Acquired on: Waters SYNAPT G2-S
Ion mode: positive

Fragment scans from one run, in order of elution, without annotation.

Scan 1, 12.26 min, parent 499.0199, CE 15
+++ 50-100%: 440.1867, 444.1737
++ 15-50%: 99.0651, 124.1111, 215.0597, 222.1044, 305.1064, 321.1541, 441.1691, 441.1954, 443.0620, 444.1872
+ 0-15%: 97.0700, 147.0023, 158.1294, 167.0899, 178.0722, 219.1297, 282.1593, 304.0939, 328.1324, 384.4348, 408.3720, 440.0656, 441.1870, 441.2117, 442.1786, 443.1787

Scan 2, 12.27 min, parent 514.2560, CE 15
+++ 50-100%: 455.1886, 456.1884, 514.2563
++ 15-50%: 135.0709, 205.1210, 297.1820, 317.1648, 427.1941, 454.1972, 454.2072, 455.2057, 455.2197, 456.2007, 457.1945, 499.3216
+ 0-15%: 121.0585, 176.0696, 178.0745, 180.0867, 180.0906, 193.0833, 204.1235, 310.1031, 334.1869, 398.8329, 399.2282, 417.0480, 457.1818

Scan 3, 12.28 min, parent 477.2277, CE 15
+++ 50-100%: 400.1509, 418.1527, 418.1598, 477.2264
++ 15-50%: 419.1597
+ 0-15%: 122.0907, 135.0725, 138.0454, 139.0900, 148.1019, 149.0869, 162.0083, 176.0937, 177.0611, 178.1072, 194.1024, 206.1009, 223.0797, 236.1104, 280.1310, 280.1400, 282.1446, 322.2690, 334.0618, 394.7473, 420.1553, 420.1704, 430.2305

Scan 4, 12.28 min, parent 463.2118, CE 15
+++ 50-100%: 404.1429, 463.2122
++ 15-50%: 238.1229, 405.1411, 405.1516
+ 0-15%: 111.0695, 113.0800, 153.0808, 180.0899, 188.1189, 222.1321, 238.1281, 261.1408, 266.1195, 266.1276, 291.1582, 301.0879, 308.1011, 324.6508, 339.7332, 341.9138, 354.7733, 358.1434, 378.0719, 379.0457, 406.1530, 418.8896, 448.4230

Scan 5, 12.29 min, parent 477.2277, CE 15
+++ 50-100%: 418.1595
++ 15-50%: 280.1360, 419.1611, 420.1552, 477.2295
+ 0-15%: 84.0815, 111.0394, 134.0903, 149.0850, 174.9907, 194.1038, 219.1372, 222.0957, 228.9837, 252.1354, 252.1430, 280.1298, 282.1114, 300.0686, 329.2957, 361.0420, 382.9569, 400.1471, 401.1515, 402.0801, 420.1699, 421.1562, 434.9984

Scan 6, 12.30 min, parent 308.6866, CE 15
+++ 50-100%: 134.9840, 249.1428
++ 15-50%: 110.0550, 121.0545, 124.0756, 125.0581, 125.0620, 137.0593, 138.0807, 139.0675, 147.0718, 147.0802, 165.0408, 166.0718, 189.0429, 193.1190, 196.0804, 202.8012, 210.1235, 221.0989, 221.1497, 228.2730, 247.1648, 249.1363, 250.1389, 250.1462, 252.1069, 253.1360

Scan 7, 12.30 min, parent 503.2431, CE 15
+++ 50-100%: 444.1770, 503.2424
++ 15-50%: 175.0999, 203.0918, 306.1530, 316.7725, 323.3069, 445.1625, 445.1713, 445.1816, 446.1689, 479.9865
+ 0-15%: 88.0409, 211.1489, 217.7547, 221.0981, 294.1455, 299.7910, 313.1858, 325.0541, 358.3533, 359.9466, 360.8368, 360.9530, 383.2845, 425.9256, 447.1795, 468.8978

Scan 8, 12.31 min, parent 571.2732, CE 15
+++ 50-100%: 512.2057, 571.2752
++ 15-50%: 261.1409, 273.9414, 332.1707, 470.1959
+ 0-15%: 136.0679, 150.0827, 190.0447, 202.1149, 304.1791, 329.1969, 343.1146, 346.1842, 360.0449, 375.0153, 413.2486, 471.0648, 471.1952, 472.1900, 477.0514, 478.2371, 512.0997, 512.1597, 515.1950, 521.1218, 523.5694, 557.6946

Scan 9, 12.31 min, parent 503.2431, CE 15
+++ 50-100%: 444.1721
++ 15-50%: 445.1745, 503.2434
+ 0-15%: 146.0863, 178.1077, 179.0427, 179.1064, 203.0879, 203.0940, 207.0916, 268.1295, 272.3194, 275.1094, 306.1458, 307.1599, 328.1500, 332.1444, 372.1232, 388.1415, 389.1588, 403.1628, 427.1652, 441.7623, 443.1949, 446.1765, 447.2005, 452.1470, 494.1772

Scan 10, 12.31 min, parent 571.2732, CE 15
+++ 50-100%: 571.2731
++ 15-50%: 193.1199, 470.1940, 512.2026
+ 0-15%: 131.0773, 161.1008, 194.1048, 223.1727, 228.0598, 249.1143, 253.0891, 261.1376, 261.1442, 279.1509, 287.1548, 304.1822, 359.3480, 425.1786, 445.7937, 452.1862, 471.2004, 472.2008, 484.2137, 492.3631, 505.3116, 509.2314, 513.1426, 513.2062

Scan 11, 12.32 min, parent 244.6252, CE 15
+++ 50-100%: 54.9489, 74.0917, 126.0805, 136.0836, 189.0433, 206.1087, 207.0191, 237.9073
++ 15-50%: 70.0151, 96.9742, 97.0866, 108.0656, 128.0705, 142.9359, 153.1603, 162.9229, 181.1776, 202.0021, 207.0563, 208.1017, 208.1744
+ 0-15%: 207.0246

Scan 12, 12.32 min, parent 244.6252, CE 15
+++ 50-100%: 81.0409, 121.0551, 123.0536, 153.0815, 189.0474, 234.1323, 234.9068
++ 15-50%: 68.0964, 97.9659, 176.1111, 191.0766, 206.0984, 224.0818, 225.1175, 229.1077, 236.1125

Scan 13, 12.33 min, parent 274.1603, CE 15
+++ 50-100%: 72.8793, 93.0635, 125.0752, 158.7983, 178.1096, 201.0342, 215.0970, 233.1113, 234.0971, 251.1208, 252.1050
++ 15-50%: 56.8960, 60.0633, 61.0340, 78.9801, 88.0423, 106.9250, 125.0866, 133.0918, 146.9971, 149.9797, 150.0494, 170.0865, 183.0341, 198.1413, 248.2170, 252.1114, 257.8736

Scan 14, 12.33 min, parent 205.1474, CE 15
+++ 50-100%: 109.0239, 117.1317, 178.0758
++ 15-50%: 70.9509, 81.0649, 93.0622, 103.0507, 118.0664, 124.0674, 127.0493, 129.1328, 133.0892, 134.0942, 138.0461, 143.1028, 150.0504, 150.0826, 162.1168, 164.0920, 178.1067, 180.0908
+ 0-15%: 117.1270, 159.0652, 178.1114

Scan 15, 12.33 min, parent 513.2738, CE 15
+++ 50-100%: 454.2038, 455.1846, 455.1969
++ 15-50%: 427.1926, 455.2121, 456.1933, 513.2747
+ 0-15%: 114.1143, 177.1013, 178.1364, 180.0859, 180.0926, 203.1362, 204.1227, 282.0942, 288.1874, 289.1702, 316.1789, 337.1033, 338.1317, 344.2025, 397.4134, 429.1945, 440.1945, 453.1727, 456.1692, 457.1660, 486.8969

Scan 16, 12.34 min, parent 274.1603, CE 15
+++ 50-100%: 117.1297, 166.0756, 205.1200, 252.1053
++ 15-50%: 93.0632, 107.0410, 119.0073, 121.0557, 121.0915, 123.0722, 126.0800, 130.0559, 150.0839, 179.1130, 181.0934, 187.1123, 189.0434, 194.0671, 205.0859, 206.1038, 215.0957, 224.0780, 224.1055, 224.1185, 227.0167, 232.1529, 253.1158, 254.1564

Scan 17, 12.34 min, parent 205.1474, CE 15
+++ 50-100%: 79.0496, 91.0479, 93.0653, 112.0676, 133.0893, 141.0670, 152.0944, 171.0358, 178.0739, 178.1058, 179.0797
++ 15-50%: 77.0330, 92.0712, 93.0609, 105.0629, 117.1321, 120.0399, 121.0599, 134.0517, 143.1095, 148.0721, 150.0815

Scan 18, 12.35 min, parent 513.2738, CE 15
+++ 50-100%: 454.2023, 455.1891
++ 15-50%: 261.1422, 455.2118, 456.1908, 513.2737
+ 0-15%: 81.0255, 105.0649, 112.0686, 161.1240, 173.0162, 176.1309, 180.0896, 204.1247, 204.1469, 245.1472, 247.1226, 267.0594, 270.0367, 289.1735, 302.0963, 317.1819, 335.1752, 335.3599, 373.1570, 456.1724, 457.2014, 458.2047

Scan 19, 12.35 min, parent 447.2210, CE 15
+++ 50-100%: 388.1505
++ 15-50%: 222.1327, 387.1660, 389.1543, 447.2209
+ 0-15%: 97.0959, 109.0316, 109.0946, 137.0870, 164.0947, 165.0797, 194.1048, 223.1348, 243.9546, 249.1428, 268.1342, 388.1723, 390.1503

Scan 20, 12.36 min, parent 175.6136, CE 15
+++ 50-100%: 90.0745, 100.1027, 110.0012
++ 15-50%: 59.2183, 80.2014

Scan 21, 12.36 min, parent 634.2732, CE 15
+++ 50-100%: 575.2025, 634.2712
++ 15-50%: 373.1176, 576.1879, 576.2032
+ 0-15%: 88.0707, 111.0609, 206.1389, 232.1179, 274.1489, 289.1664, 307.1856, 317.1625, 318.1576, 335.1749, 336.1775, 442.7583, 478.1017, 515.2296, 525.3357, 557.1870, 557.1959, 558.1994, 576.2170, 577.1993, 577.2141, 578.2005, 594.1024

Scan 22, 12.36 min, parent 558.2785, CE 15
+++ 50-100%: 499.2116, 558.2705
++ 15-50%: 361.1852, 500.2162, 501.2247, 558.2864
+ 0-15%: 108.0478, 112.0711, 113.0731, 161.0852, 166.0746, 207.0904, 215.1272, 224.0808, 231.1232, 290.1501, 333.1589, 362.1664, 362.1920, 382.1070, 451.4497, 455.4247, 458.1668, 481.1992, 481.2097, 498.2264, 500.1945, 501.2055

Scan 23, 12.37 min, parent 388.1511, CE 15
+++ 50-100%: 222.1331, 388.1493
++ 15-50%: 165.0797, 223.1357, 266.1516, 360.1913
+ 0-15%: 97.0944, 110.8678, 121.0932, 123.0713, 137.0861, 137.0952, 164.0584, 210.1009, 210.1687, 221.1465, 229.1293, 249.0561, 250.1272, 283.9102, 290.1329, 311.1046, 313.8590, 323.1066, 327.1698, 331.3452, 332.1439, 333.1302

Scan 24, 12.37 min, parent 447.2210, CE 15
+++ 50-100%: 388.1500
++ 15-50%: 222.1328, 387.1670, 389.1537, 447.2187
+ 0-15%: 95.0780, 97.0955, 112.0685, 121.0935, 123.0335, 136.1014, 137.0619, 137.0861, 165.0794, 166.0813, 194.1026, 194.1402, 223.1371, 249.1430, 250.1270, 250.1465, 268.1343, 268.1405, 388.1750, 389.1745, 390.1269, 390.1430, 390.1517

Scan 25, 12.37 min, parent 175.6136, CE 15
+++ 50-100%: 52.0502, 79.0478, 117.0655, 117.9530

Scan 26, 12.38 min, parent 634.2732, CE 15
+++ 50-100%: 575.2026
++ 15-50%: 557.1955, 576.2034, 576.2148, 634.2717
+ 0-15%: 135.0713, 156.9496, 176.0945, 180.0907, 214.1032, 232.1151, 261.1804, 289.1689, 307.1764, 307.1853, 335.1725, 336.1728, 397.8988, 439.0985, 487.1570, 497.1421, 539.5837, 558.1965, 575.2370, 576.2623, 577.2179, 578.1991, 579.2019

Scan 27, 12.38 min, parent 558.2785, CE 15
+++ 50-100%: 499.2118, 558.2816
++ 15-50%: 500.2111
+ 0-15%: 98.0525, 112.0676, 126.0842, 139.0888, 143.0721, 147.0713, 150.1242, 163.1326, 167.0533, 167.1065, 175.0999, 224.0781, 263.1555, 273.0835, 287.1544, 300.7135, 342.7776, 361.1884, 470.3896, 496.1075, 498.2224, 500.2430, 502.2078, 503.1859, 504.3980

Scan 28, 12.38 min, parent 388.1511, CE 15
+++ 50-100%: 388.1533
++ 15-50%: 84.0394, 212.0750, 222.1344, 223.1375, 270.2269, 291.0534, 332.1787
+ 0-15%: 93.0630, 113.9683, 121.0963, 138.0822, 148.0669, 149.0138, 165.0774, 166.0830, 183.0304, 224.7384, 226.1334, 252.0531, 289.1628, 293.0820, 303.8055, 305.0750, 331.6823, 359.2070, 361.6635, 370.1361

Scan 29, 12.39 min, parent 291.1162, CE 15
+++ 50-100%: 125.0990, 291.1164
++ 15-50%: 84.0749, 168.0239, 187.0301
+ 0-15%: 55.0501, 71.0113, 103.0441, 110.0770, 126.0989, 126.1032, 147.0027, 153.8623, 165.8015, 166.0759, 170.8466, 171.0996, 178.1088, 189.0213, 189.0464, 190.1111, 208.0817, 217.0908, 224.0770, 232.0998, 259.2426, 277.0138, 283.0429

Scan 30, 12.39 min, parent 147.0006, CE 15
+++ 50-100%: 53.8951, 61.6757, 103.6037, 133.0065
++ 15-50%: 102.0832

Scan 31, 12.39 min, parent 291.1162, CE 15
+++ 50-100%: 125.0987, 291.1181
++ 15-50%: 108.0737, 169.9926, 171.0993, 189.0431, 191.9088, 236.1159
+ 0-15%: 78.9795, 95.0428, 95.0789, 110.0880, 126.0952, 127.0127, 127.8965, 128.8746, 138.0827, 143.8266, 162.0864, 177.0893, 178.1060, 187.0264, 188.0277, 196.1679, 214.0365, 235.8609, 244.0908, 256.1505

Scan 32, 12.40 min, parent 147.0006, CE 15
+++ 50-100%: 91.0033
++ 15-50%: 105.0624, 120.0700, 132.0939

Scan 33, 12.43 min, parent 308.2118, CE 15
+++ 50-100%: 93.0510, 137.0603, 163.1196, 249.1356, 249.1428, 252.1019, 308.2087
++ 15-50%: 77.0332, 93.0672, 96.0745, 112.0650, 123.0801, 125.0625, 126.0854, 129.0608, 134.9818, 136.1027, 137.0969, 148.1011, 174.8916, 193.1244, 219.1371, 221.1147, 250.0859, 252.1253, 297.1639, 303.1454, 308.2158

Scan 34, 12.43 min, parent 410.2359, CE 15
+++ 50-100%: 309.1600, 351.1615, 410.2334
++ 15-50%: 160.1047, 224.1131, 225.1142, 225.1208, 246.1307, 264.1414, 291.1321, 293.1363, 323.1682, 324.1803, 350.1823, 352.1707, 394.3080
+ 0-15%: 122.0888, 135.1063, 147.0712, 163.1109, 178.1136, 181.0840, 181.1176, 206.1052, 210.0577, 222.2180, 310.1648, 323.1773

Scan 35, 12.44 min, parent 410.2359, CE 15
+++ 50-100%: 224.1137, 351.1641
++ 15-50%: 169.1230, 189.0439, 193.1205, 250.1263, 266.1563, 273.0378, 309.1582, 309.1640, 310.1622, 323.1757, 324.1722, 352.1711, 353.1698, 386.0918, 410.2327
+ 0-15%: 86.0540, 93.0630, 109.0693, 132.0348, 138.1095, 196.1138, 204.1257, 235.1262, 251.1203, 321.1015, 350.1806

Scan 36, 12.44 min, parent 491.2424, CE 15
+++ 50-100%: 432.1722
++ 15-50%: 294.1488, 433.1744, 491.2427
+ 0-15%: 107.0802, 129.0882, 163.1000, 191.0918, 192.1254, 248.1474, 266.1553, 276.1411, 295.1544, 386.1708, 387.1703, 414.1648, 434.1680, 434.1781

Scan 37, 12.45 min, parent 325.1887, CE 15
+++ 50-100%: 266.1202
++ 15-50%: 238.1271, 325.1891
+ 0-15%: 93.0619, 96.0150, 111.0723, 111.0782, 135.0679, 135.0730, 137.0874, 142.0655, 147.0686, 149.0846, 153.0813, 166.0465, 175.1270, 179.1083, 181.0623, 182.0688, 192.0842, 210.0968, 210.1338, 234.7979, 248.1299, 267.1234, 268.1349, 270.7494, 304.0901

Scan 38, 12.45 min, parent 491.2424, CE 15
+++ 50-100%: 432.1724
++ 15-50%: 294.1492, 433.1756, 491.2423
+ 0-15%: 135.1084, 163.1004, 191.0921, 236.1119, 248.1468, 266.1559, 276.1395, 295.1502, 386.1689, 414.1619, 434.1698, 434.1784

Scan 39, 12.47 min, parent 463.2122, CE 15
+++ 50-100%: 404.1453, 463.2114
+ 0-15%: 111.0710, 120.9868, 139.1397, 143.1063, 153.0799, 165.1749, 178.1117, 242.2156, 251.9799, 266.1223, 267.1218, 310.0269, 315.0547, 335.6943, 340.0067, 349.1998, 367.1439, 379.0887, 394.1815, 397.3244, 405.1388, 405.1485, 406.0041, 406.1440, 411.1691, 416.3898

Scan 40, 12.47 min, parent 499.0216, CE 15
+++ 50-100%: 440.1897
++ 15-50%: 99.0620, 207.9346, 242.0685, 305.1696, 306.1501, 424.1395, 440.1458, 440.1994, 441.1679, 441.1870, 444.1694, 444.1846, 449.9747
+ 0-15%: 111.0595, 162.0633, 164.1004, 186.1203, 238.1317, 288.1356, 324.1610, 359.3214, 383.0883, 388.1505, 422.8577, 442.2059, 443.1722, 443.1898

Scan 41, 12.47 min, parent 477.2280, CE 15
+++ 50-100%: 418.1572
++ 15-50%: 280.1327, 419.1558, 477.2283
+ 0-15%: 133.0792, 139.0912, 146.0257, 159.9940, 177.0807, 178.1087, 194.1040, 224.1152, 275.0771, 276.0724, 277.0757, 306.1098, 316.2954, 398.1865, 400.1524, 400.1735, 401.1457, 402.9062, 418.1946, 420.1639, 421.1336, 430.3431, 445.2940, 450.1975

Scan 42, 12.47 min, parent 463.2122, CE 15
+++ 50-100%: 404.1446, 463.2161
++ 15-50%: 111.0721, 266.1207, 405.1479
+ 0-15%: 108.0748, 108.0826, 126.1025, 128.0603, 143.1074, 153.0786, 176.0964, 179.1052, 180.0921, 187.0674, 194.0990, 222.1313, 240.1416, 267.1223, 291.9952, 301.0812, 363.1030, 386.1367, 403.1388, 405.1386, 406.1512, 407.1449, 452.6593

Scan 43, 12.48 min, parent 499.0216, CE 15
+++ 50-100%: 440.1875, 441.1925
++ 15-50%: 112.0681, 336.2690, 388.1464, 441.1732, 444.1668, 444.1761, 473.7179, 477.3831, 491.3595, 494.1676
+ 0-15%: 99.0610, 109.9092, 173.8158, 175.1027, 178.0775, 181.0845, 217.1164, 222.1353, 257.0774, 313.0929, 319.0612, 381.1126, 402.1783, 443.1887, 444.1523, 444.1919

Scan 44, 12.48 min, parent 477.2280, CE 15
+++ 50-100%: 418.1574
++ 15-50%: 280.1329, 419.1582
+ 0-15%: 78.9827, 95.0797, 138.9390, 138.9430, 151.0658, 174.9605, 176.9936, 177.0791, 178.1109, 180.0892, 189.8043, 203.0583, 236.1482, 252.1400, 254.1206, 276.0723, 358.3648, 374.1330, 382.1410, 383.0773, 400.1513, 420.1655, 420.1745, 448.7379, 477.2305

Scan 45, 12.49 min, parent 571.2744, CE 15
+++ 50-100%: 512.2031, 571.2728
++ 15-50%: 470.1987, 471.1951, 513.2131
+ 0-15%: 154.0432, 176.1296, 178.0722, 179.0759, 191.0500, 193.1227, 231.0312, 236.1098, 261.1388, 304.1793, 306.7877, 357.8540, 367.1703, 414.8874, 455.3641, 478.4903, 492.6841, 512.1547, 513.1922, 514.2017, 514.2168, 515.1901, 545.7945

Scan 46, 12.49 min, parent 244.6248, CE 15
+++ 50-100%: 123.0728, 190.9878
++ 15-50%: 107.0797, 134.9829, 151.1589, 190.9917, 206.0994, 207.0216

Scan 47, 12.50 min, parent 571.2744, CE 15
+++ 50-100%: 470.1972, 512.2058, 571.2761
++ 15-50%: 150.0790, 193.1188, 236.1115, 261.1373, 304.1802, 324.1145, 332.1738, 512.1934, 513.2041, 514.2177, 515.1996
+ 0-15%: 99.0617, 219.1346, 227.1552, 228.9209, 279.7553, 351.1834, 374.1851, 385.1205, 425.1817, 441.7236, 471.2080, 513.1829, 514.3668, 557.2009

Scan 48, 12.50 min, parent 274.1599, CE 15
+++ 50-100%: 77.0326, 97.0128, 144.0741, 151.9179, 252.1041
++ 15-50%: 58.0610, 69.0057, 78.9790, 93.0271, 93.0630, 98.0555, 118.9330, 121.0556, 141.8556, 146.0764, 151.1868, 155.0085, 158.0813, 166.0770, 178.0767, 178.8084, 196.1321, 206.0996, 206.1072, 223.1250, 233.1447, 234.0948, 257.9649

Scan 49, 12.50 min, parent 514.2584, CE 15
+++ 50-100%: 454.2045, 455.1877, 514.2586
++ 15-50%: 221.1482, 336.1569, 456.1869, 456.2029, 457.2034, 474.9577
+ 0-15%: 84.0408, 112.0672, 152.0591, 176.1320, 193.1199, 242.1195, 243.0634, 310.0884, 313.2515, 318.1693, 427.2018, 429.1822, 444.6787, 454.1848, 455.2090, 456.1713, 457.1690, 457.1858, 485.5355

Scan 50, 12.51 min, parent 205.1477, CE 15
+++ 50-100%: 97.0432, 107.0424, 117.0383, 121.0587, 133.0887, 165.0790
++ 15-50%: 68.0549, 95.0426, 100.1034, 115.1028, 117.1329, 126.0789, 137.0721, 143.8778, 149.0539, 150.0550, 153.0909, 164.0640, 166.0773, 178.1116
+ 0-15%: 164.0587

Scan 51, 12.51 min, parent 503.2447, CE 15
+++ 50-100%: 444.1723
++ 15-50%: 358.7185, 444.1913, 445.1722
+ 0-15%: 109.0911, 123.0591, 153.0602, 165.1050, 179.0933, 194.1055, 206.1047, 215.1117, 242.0737, 245.0659, 266.1242, 280.1656, 299.7343, 306.1438, 344.1280, 364.2076, 404.1409, 426.1649, 443.1843, 445.1588, 447.2212, 488.9383, 499.8191, 503.2502
